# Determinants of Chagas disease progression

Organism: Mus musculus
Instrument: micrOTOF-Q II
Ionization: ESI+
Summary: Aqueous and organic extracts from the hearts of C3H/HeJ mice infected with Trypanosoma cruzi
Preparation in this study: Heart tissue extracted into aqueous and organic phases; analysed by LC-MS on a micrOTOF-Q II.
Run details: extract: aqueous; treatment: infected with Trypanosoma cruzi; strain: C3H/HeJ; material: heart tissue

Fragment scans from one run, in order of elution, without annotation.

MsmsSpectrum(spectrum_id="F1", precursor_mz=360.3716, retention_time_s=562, mz_array=np.array([91.1594, 92.1616, 255.4161, 268.5733, 269.5785, 270.5824, 313.5104, 314.5214]), intensity_array=np.array([353, 48, 100, 1000, 228, 65, 99, 57]))

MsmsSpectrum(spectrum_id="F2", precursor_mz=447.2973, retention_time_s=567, mz_array=np.array([273.2390, 313.2877, 345.2819, 399.3417, 401.3604, 445.3837]), intensity_array=np.array([144, 116, 291, 91, 82, 1000]))

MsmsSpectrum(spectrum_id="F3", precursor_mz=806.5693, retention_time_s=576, mz_array=np.array([125.0143, 146.9956, 184.0867, 185.0885, 313.2796, 599.5046, 621.4857, 622.4899, 623.4959, 745.4810, 804.5436]), intensity_array=np.array([127, 56, 1000, 58, 31, 57, 227, 78, 38, 43, 37]))

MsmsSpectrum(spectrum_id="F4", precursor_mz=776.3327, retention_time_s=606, mz_array=np.array([84.0954, 110.0836, 120.0959, 129.1139, 130.0829, 136.0876, 159.1005, 186.1029, 201.1235, 217.0960, 226.1255, 230.1126, 231.1192, 251.1428, 282.1431, 298.1709, 673.3463, 721.3903]), intensity_array=np.array([162, 258, 1000, 657, 210, 348, 322, 164, 158, 177, 215, 215, 236, 160, 238, 278, 162, 175]))
